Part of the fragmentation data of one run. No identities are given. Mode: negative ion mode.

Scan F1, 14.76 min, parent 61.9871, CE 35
{"data": [[61.9871, 10000], [61.9952, 3242]]}

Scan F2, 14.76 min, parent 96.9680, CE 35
{"data": [[79.9561, 10000]]}

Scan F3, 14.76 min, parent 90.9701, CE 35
{"data": [[50.0024, 1038], [59.9660, 232], [64.0055, 72], [64.0180, 220], [65.0132, 100], [74.9896, 1159], [75.9610, 190], [76.0304, 59], [90.9701, 10000]]}

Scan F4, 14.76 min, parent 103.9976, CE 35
{"data": [[60.0079, 10000], [74.9309, 624], [76.9164, 662]]}

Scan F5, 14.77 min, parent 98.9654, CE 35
{"data": [[81.9519, 2152], [98.9629, 10000]]}

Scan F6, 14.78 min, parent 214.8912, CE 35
{"data": [[64.9691, 514], [65.9570, 4687], [66.9649, 10000], [92.0494, 1357], [93.0526, 1818], [118.1485, 250], [136.0229, 271], [138.0384, 985], [139.0420, 823], [142.9965, 1813], [143.9998, 2465], [144.0081, 2034], [147.0999, 3896], [149.1156, 6742], [152.9700, 271], [158.0072, 540], [159.0107, 1118], [171.0193, 508], [172.0029, 265], [178.9071, 265]]}

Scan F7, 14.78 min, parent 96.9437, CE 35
{"data": [[79.9561, 10000]]}

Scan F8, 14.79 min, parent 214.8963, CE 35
{"data": [[55.9168, 271], [62.0663, 275], [64.9691, 430], [65.9570, 5157], [66.9649, 10000], [92.0494, 1539], [93.0527, 1750], [94.0366, 274], [99.0424, 247], [137.0262, 309], [138.0387, 1500], [139.0418, 1224], [142.9963, 1828], [143.9998, 2613], [144.0083, 1824], [147.0999, 4462], [149.1156, 6279], [151.1230, 251], [158.0074, 750], [159.0108, 1112], [171.0190, 578]]}

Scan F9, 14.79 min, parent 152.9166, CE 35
{"data": [[152.9167, 10000]]}

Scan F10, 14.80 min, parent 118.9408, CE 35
{"data": [[95.9511, 2913], [118.9409, 10000]]}

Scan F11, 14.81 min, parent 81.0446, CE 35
{"data": [[64.0180, 565], [64.9412, 95], [65.0133, 1716], [78.9578, 177], [81.0446, 10000]]}

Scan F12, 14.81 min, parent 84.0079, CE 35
{"data": [[53.0388, 6442], [54.9419, 6002], [57.0334, 10000], [63.9517, 7314], [70.0579, 7519]]}

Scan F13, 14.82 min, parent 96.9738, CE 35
{"data": [[79.9561, 10000]]}

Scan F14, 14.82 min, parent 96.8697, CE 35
{"data": [[79.9561, 10000]]}

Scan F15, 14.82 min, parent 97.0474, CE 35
{"data": [[79.9561, 10000]]}

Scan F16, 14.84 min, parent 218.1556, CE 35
{"data": [[96.9589, 1461], [97.9583, 285], [98.9547, 776], [136.9391, 2839], [137.9398, 10000], [138.9364, 6118], [155.9505, 224]]}

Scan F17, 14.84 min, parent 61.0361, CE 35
{"data": [[60.9919, 10000]]}

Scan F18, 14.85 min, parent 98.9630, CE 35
{"data": [[81.9519, 2176], [98.9629, 10000]]}

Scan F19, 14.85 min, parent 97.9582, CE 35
{"data": [[80.9555, 405], [80.9604, 62], [81.9519, 170], [97.9583, 10000]]}

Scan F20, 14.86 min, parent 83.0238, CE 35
{"data": [[65.0133, 150], [68.0003, 81], [83.0239, 10000]]}

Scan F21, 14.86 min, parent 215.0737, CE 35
{"data": [[64.9691, 98], [65.9570, 1279], [66.9649, 2246], [81.9518, 67], [92.0494, 277], [93.0527, 358], [93.9756, 54], [112.8623, 52], [138.0386, 283], [139.0420, 129], [142.9965, 399], [143.9998, 495], [144.0082, 523], [147.0999, 878], [149.1156, 1461], [158.0074, 206], [159.0110, 228], [171.0195, 87], [172.0035, 52], [215.0736, 10000]]}

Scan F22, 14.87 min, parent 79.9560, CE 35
{"data": [[79.9562, 10000]]}

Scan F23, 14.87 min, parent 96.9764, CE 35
{"data": [[79.9561, 10000]]}

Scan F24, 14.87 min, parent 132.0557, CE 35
{"data": [[57.0094, 641], [64.0180, 787], [65.0133, 1381], [67.0289, 8066], [81.0446, 2612], [91.0290, 9512], [93.0001, 1082], [105.0445, 3477], [132.0557, 10000]]}

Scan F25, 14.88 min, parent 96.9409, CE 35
{"data": [[79.9561, 10000]]}

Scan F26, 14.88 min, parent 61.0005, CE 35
{"data": [[60.9919, 10000]]}

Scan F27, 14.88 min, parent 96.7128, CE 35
{"data": [[79.9561, 10000]]}

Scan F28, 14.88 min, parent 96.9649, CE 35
{"data": [[79.9561, 10000]]}

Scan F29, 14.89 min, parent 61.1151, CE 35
{"data": [[60.9919, 10000]]}

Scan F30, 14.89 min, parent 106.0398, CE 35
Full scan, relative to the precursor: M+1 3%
{"data": [[64.0182, 836], [65.0133, 1493], [71.9384, 125], [77.0596, 122], [106.0399, 10000]]}

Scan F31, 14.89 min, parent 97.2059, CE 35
{"data": [[79.9561, 10000]]}

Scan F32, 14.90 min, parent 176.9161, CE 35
{"data": [[96.9589, 10000], [97.0395, 228], [136.9390, 479], [176.9163, 406]]}

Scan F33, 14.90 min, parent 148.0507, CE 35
{"data": [[61.9602, 1101], [65.0133, 1748], [65.9479, 1220], [74.9926, 5259], [78.9939, 1370], [92.0494, 5400], [106.0399, 2788], [134.8222, 1196], [146.0968, 5938], [148.0509, 10000]]}

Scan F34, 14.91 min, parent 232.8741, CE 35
{"data": [[96.9589, 3123], [152.9167, 10000], [170.9274, 919], [232.8741, 5029]]}

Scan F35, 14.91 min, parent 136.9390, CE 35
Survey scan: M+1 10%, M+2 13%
{"data": [[136.9390, 10000]]}

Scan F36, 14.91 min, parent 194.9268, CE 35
{"data": [[96.9589, 10000]]}

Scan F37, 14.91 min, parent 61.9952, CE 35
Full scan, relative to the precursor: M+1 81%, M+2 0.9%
{"data": [[61.9871, 10000], [61.9952, 2981]]}

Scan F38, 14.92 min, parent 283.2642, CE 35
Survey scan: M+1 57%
{"data": [[50.0374, 54], [94.0666, 52], [99.0597, 66], [184.1006, 55], [283.2643, 10000]]}

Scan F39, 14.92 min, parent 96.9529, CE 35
{"data": [[79.9561, 10000]]}

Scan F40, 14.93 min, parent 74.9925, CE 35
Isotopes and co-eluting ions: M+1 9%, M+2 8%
{"data": [[59.9661, 68], [74.9926, 10000]]}

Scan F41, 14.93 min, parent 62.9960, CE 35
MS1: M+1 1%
{"data": [[62.9961, 10000]]}

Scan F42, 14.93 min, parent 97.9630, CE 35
{"data": [[79.9562, 347], [80.9555, 2448], [80.9603, 327], [81.9520, 872], [97.9629, 10000]]}

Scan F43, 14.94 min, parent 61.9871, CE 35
{"data": [[61.9872, 10000], [61.9952, 2803]]}

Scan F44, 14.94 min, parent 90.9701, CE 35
{"data": [[50.0024, 704], [64.0181, 97], [65.0132, 82], [66.9565, 75], [70.9563, 73], [74.9895, 1074], [90.9701, 10000]]}

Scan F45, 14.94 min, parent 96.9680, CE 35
{"data": [[79.9561, 10000]]}

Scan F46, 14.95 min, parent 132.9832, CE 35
{"data": [[56.0694, 134], [56.9519, 130], [64.0180, 234], [65.0133, 837], [67.0290, 233], [68.0323, 170], [74.9896, 425], [74.9926, 930], [82.0399, 364], [91.0290, 717], [92.0322, 180], [93.0001, 1946], [105.0446, 178], [106.0398, 1061], [115.0024, 211], [132.9833, 10000]]}

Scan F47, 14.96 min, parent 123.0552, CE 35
{"data": [[58.0286, 1844], [61.0457, 702], [61.8898, 572], [64.0181, 705], [65.0133, 1230], [72.8807, 763], [81.0446, 10000], [82.0285, 2241], [96.0441, 798], [123.0552, 9219]]}

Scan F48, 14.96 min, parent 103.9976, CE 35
{"data": [[52.0903, 685], [54.7571, 675], [59.2814, 636], [60.0079, 10000], [61.7487, 697], [78.9162, 957], [79.2709, 765]]}

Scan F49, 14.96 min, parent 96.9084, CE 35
{"data": [[79.9561, 10000]]}

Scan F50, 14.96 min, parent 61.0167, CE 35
{"data": [[60.9919, 10000]]}

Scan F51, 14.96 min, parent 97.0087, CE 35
{"data": [[79.9562, 10000]]}

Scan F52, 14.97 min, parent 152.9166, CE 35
{"data": [[152.9167, 10000]]}

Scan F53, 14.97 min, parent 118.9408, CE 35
{"data": [[95.9511, 3042], [118.9409, 10000]]}

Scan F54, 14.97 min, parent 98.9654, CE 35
{"data": [[81.9520, 2152], [98.9629, 10000]]}

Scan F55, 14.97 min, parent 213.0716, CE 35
{"data": [[63.9613, 4457], [64.9691, 10000], [65.9685, 707], [66.9648, 422], [92.0494, 1654], [93.0528, 1731], [136.0429, 1345], [137.0464, 774], [141.0006, 1829], [142.0043, 2303], [146.0968, 278], [147.1000, 3545], [148.1123, 756], [149.1156, 5341], [156.0117, 636], [157.0154, 1022]]}

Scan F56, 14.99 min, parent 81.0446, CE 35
{"data": [[64.0181, 389], [65.0133, 1576], [69.9726, 114], [78.9579, 166], [81.0446, 10000]]}

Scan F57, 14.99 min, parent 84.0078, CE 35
{"data": [[51.9057, 4432], [57.0334, 10000], [75.0547, 3904]]}

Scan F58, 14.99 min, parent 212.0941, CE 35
{"data": [[63.9612, 5252], [64.9690, 10000], [91.9798, 318], [92.0493, 3169], [93.0332, 300], [134.0271, 318], [136.0427, 2477], [141.0005, 4095], [146.0966, 4192], [148.1122, 6353], [156.0116, 2104]]}

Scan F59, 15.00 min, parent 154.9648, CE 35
{"data": [[75.0075, 2964], [78.9721, 645], [79.9799, 693], [92.0493, 7104], [96.9589, 10000], [136.9391, 266], [154.9647, 3491]]}

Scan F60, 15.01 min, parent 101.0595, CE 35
{"data": [[56.9946, 822], [58.0288, 2193], [74.9927, 2880], [78.9089, 529], [82.8768, 609], [83.9563, 789], [101.0596, 10000]]}

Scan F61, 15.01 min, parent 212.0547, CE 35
{"data": [[63.9613, 4745], [64.9691, 10000], [92.0494, 2921], [93.0335, 536], [134.0270, 423], [136.0428, 2228], [141.0007, 4082], [146.0966, 3848], [148.1123, 5894], [156.0116, 1956]]}

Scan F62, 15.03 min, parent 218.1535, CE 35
{"data": [[96.9589, 2177], [97.9582, 293], [98.9548, 896], [136.9391, 2910], [137.9398, 10000], [138.9365, 6025], [155.9505, 238]]}

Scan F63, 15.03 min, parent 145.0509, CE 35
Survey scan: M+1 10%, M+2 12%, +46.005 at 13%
{"data": [[64.0180, 613], [65.0132, 419], [77.0131, 762], [79.0668, 473], [84.9736, 443], [100.9246, 593], [101.0596, 480], [118.0400, 10000], [124.9225, 603], [137.0473, 494], [145.0510, 4731]]}

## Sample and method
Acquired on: Q Exactive
Run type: blank
Method: HILIC negative mode DDA
Title: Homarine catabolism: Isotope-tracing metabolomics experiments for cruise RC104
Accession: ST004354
